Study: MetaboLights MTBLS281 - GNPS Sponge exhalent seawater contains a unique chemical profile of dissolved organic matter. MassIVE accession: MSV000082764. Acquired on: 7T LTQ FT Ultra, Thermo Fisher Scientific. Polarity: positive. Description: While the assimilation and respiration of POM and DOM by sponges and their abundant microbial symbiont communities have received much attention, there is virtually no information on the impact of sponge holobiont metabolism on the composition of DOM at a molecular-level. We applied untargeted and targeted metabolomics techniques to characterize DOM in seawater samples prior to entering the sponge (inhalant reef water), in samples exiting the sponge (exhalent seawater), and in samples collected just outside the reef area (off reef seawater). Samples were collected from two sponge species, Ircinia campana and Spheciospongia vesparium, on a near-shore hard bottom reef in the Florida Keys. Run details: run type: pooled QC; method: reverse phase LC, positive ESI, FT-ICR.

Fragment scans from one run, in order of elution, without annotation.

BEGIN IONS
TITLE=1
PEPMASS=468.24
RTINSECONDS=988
248.930 4
324.163 5
340.255 6
363.204 4
393.146 6
405.299 10
407.252 9
414.303 4
421.215 5
422.056 15
422.871 5
424.062 13
424.970 8
427.101 5
431.188 10
432.124 24
433.191 27
440.239 10
449.196 34
450.194 100
451.136 53
458.669 4
END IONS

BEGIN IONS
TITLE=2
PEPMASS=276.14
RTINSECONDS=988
144.117 5
169.880 3
177.159 15
190.182 4
196.917 3
201.938 7
205.168 15
206.122 4
207.028 4
219.149 5
228.120 6
230.112 12
232.171 4
234.195 100
245.810 10
248.072 29
258.093 65
259.180 8
260.253 7
261.232 8
END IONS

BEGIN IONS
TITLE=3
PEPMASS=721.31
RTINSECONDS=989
333.089 36
359.246 4
389.168 8
393.073 8
455.297 5
507.088 6
593.153 4
594.205 6
601.393 5
633.312 6
648.715 4
659.354 6
668.730 5
675.145 11
677.350 11
684.880 14
685.506 10
686.173 4
693.412 4
703.006 100
703.656 4
704.409 6
END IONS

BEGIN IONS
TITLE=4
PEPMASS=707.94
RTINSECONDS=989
452.092 3
579.519 7
595.277 5
612.189 5
627.430 8
631.382 5
635.898 4
661.058 15
662.005 7
663.414 4
664.277 9
670.822 6
671.362 14
672.210 20
673.181 4
675.149 6
676.010 4
679.286 4
680.485 5
689.222 100
690.130 57
691.304 5
END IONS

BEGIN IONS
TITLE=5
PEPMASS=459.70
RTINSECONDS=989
331.092 5
371.079 3
381.330 7
395.152 6
396.017 4
397.202 6
399.129 3
405.032 6
406.307 4
413.106 17
414.078 3
415.347 7
423.238 22
424.352 7
441.055 100
442.162 33
443.109 7
END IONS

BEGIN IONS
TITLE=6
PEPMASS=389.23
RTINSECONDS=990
153.039 4
163.106 4
165.086 5
166.031 5
179.035 6
180.052 10
181.062 100
193.099 11
209.087 96
259.197 9
343.105 6
345.245 4
353.166 8
371.139 44
END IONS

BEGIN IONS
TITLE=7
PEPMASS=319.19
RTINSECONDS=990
213.119 3
217.157 6
229.147 3
231.211 4
245.128 6
255.147 6
259.132 8
265.197 5
273.197 23
275.154 6
277.078 3
283.153 19
287.087 5
289.244 4
291.179 7
301.053 100
319.188 9
END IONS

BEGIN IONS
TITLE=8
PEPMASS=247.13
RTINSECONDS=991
124.034 3
137.183 4
144.915 3
159.095 12
160.950 5
163.046 5
165.131 4
173.052 8
176.783 3
187.146 14
189.169 4
190.993 9
201.143 30
203.034 10
205.073 13
211.013 8
219.092 18
229.050 100
230.123 5
END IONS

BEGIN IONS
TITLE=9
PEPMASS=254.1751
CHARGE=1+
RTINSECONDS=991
194.045 100
209.993 12
212.029 36
236.134 14
237.038 4
END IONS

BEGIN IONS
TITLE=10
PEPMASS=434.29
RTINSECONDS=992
307.069 5
388.149 4
389.258 100
391.303 4
398.163 14
399.174 6
406.146 4
416.161 27
417.101 21
END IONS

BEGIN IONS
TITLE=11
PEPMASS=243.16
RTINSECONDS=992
165.169 18
169.102 42
183.091 6
185.010 6
187.081 6
197.080 13
199.130 10
201.164 8
207.040 4
215.164 19
225.023 100
226.020 4
227.983 7
END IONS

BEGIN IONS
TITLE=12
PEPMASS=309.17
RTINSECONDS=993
109.011 4
177.149 4
189.031 4
203.147 4
213.113 8
231.040 21
234.984 4
245.197 4
249.154 10
250.856 3
263.038 12
265.146 6
273.130 15
290.128 5
291.128 100
292.039 4
END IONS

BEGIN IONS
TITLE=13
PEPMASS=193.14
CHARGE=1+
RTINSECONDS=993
118.914 98
119.947 100
151.008 4
151.992 3
175.033 16
END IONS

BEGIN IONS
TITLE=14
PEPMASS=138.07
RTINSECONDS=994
56.038 4
68.960 4
93.039 6
94.083 18
96.045 100
96.857 60
109.947 49
111.020 17
119.931 75
120.991 29
END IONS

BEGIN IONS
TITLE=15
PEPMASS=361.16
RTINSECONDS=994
233.120 4
273.221 5
297.168 5
299.205 3
301.148 3
315.100 12
316.150 5
317.133 5
325.123 12
333.094 4
342.099 6
343.111 100
343.967 4
END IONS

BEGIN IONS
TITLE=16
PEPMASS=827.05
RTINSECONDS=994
254.201 8
380.116 7
421.298 7
423.407 7
463.222 8
570.393 7
588.347 16
687.423 7
699.398 9
737.171 7
755.099 7
776.979 6
783.228 10
784.138 8
786.932 7
790.211 9
791.079 43
797.258 8
808.152 73
809.158 100
810.074 9
815.197 18
END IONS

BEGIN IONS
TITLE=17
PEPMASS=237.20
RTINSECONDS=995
109.092 4
147.082 5
153.037 5
159.138 4
163.090 6
165.055 11
176.963 14
181.109 4
191.075 19
192.174 21
195.144 7
201.128 8
209.063 6
219.069 100
220.035 4
END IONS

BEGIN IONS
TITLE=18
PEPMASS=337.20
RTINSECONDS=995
151.006 8
189.137 5
191.151 4
207.188 6
209.089 6
210.186 6
235.151 53
249.165 6
263.125 4
273.084 4
277.061 7
283.041 4
291.051 14
295.108 4
301.153 21
305.045 24
309.174 7
319.033 100
320.286 5
END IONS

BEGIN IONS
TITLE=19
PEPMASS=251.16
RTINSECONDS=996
162.992 3
173.045 4
177.068 7
187.085 4
191.092 6
193.006 11
195.026 3
205.028 14
207.154 5
209.090 7
215.180 8
223.179 6
233.035 100
END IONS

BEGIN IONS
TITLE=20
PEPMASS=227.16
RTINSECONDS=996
149.100 3
163.014 3
168.081 5
180.995 9
183.046 4
185.087 8
191.060 3
199.174 13
209.051 100
210.169 6
212.177 3
END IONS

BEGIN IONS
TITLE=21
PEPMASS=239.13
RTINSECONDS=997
163.013 4
179.081 100
181.113 3
193.085 4
196.937 4
203.018 4
211.075 4
220.972 54
END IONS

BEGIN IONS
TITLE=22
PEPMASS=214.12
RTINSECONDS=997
87.951 5
136.166 5
143.988 7
154.168 6
157.951 18
161.111 7
168.144 13
172.003 10
172.949 24
178.027 12
185.138 4
186.231 24
187.052 5
193.152 5
195.979 100
197.003 22
198.909 6
END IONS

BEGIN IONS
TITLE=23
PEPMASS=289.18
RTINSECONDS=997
151.019 10
187.168 3
191.102 4
201.146 3
207.077 3
215.052 5
225.123 3
227.235 7
229.054 14
231.143 7
233.144 7
243.157 14
245.035 5
246.914 8
253.080 13
261.103 10
271.136 100
END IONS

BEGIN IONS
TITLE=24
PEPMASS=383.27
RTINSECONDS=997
192.097 59
256.973 8
285.156 3
295.294 6
297.216 5
305.219 4
313.384 5
321.285 8
323.183 11
325.102 5
329.264 4
337.148 10
339.221 16
341.060 7
347.221 22
348.113 6
351.267 3
355.169 5
365.127 100
366.038 28
END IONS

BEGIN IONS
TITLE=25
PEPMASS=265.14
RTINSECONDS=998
161.071 3
175.140 3
177.086 4
191.195 3
201.132 6
203.032 9
205.080 17
219.068 25
229.103 10
237.141 4
247.066 100
END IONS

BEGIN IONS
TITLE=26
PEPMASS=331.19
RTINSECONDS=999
203.024 54
227.120 3
239.110 4
243.192 4
253.171 6
255.010 3
257.001 5
267.099 14
271.113 12
273.205 3
275.179 5
285.207 28
286.219 4
286.958 6
289.041 8
295.092 15
299.078 3
302.994 9
313.154 100
314.099 6
END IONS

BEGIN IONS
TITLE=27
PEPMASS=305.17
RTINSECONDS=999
189.150 5
205.100 6
207.209 4
227.063 4
231.190 5
233.102 4
241.163 5
245.040 12
247.060 5
249.156 3
259.133 22
261.188 7
262.141 3
263.214 7
269.035 23
277.130 5
287.040 100
288.016 3
305.171 7
END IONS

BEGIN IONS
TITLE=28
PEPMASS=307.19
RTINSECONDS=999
191.124 4
195.084 4
219.151 3
222.982 3
229.257 3
233.170 4
243.124 6
245.182 5
247.124 11
249.131 8
251.190 5
261.149 16
263.142 3
265.124 4
271.157 14
275.068 5
279.167 6
288.286 6
289.055 100
290.052 7
END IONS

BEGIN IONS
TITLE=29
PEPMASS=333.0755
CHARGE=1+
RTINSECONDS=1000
271.127 23
287.102 12
297.134 4
305.099 6
315.101 100
316.148 5
END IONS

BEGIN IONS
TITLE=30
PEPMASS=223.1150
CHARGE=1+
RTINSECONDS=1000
148.922 14
151.065 4
163.065 100
172.128 11
177.054 33
205.085 65
END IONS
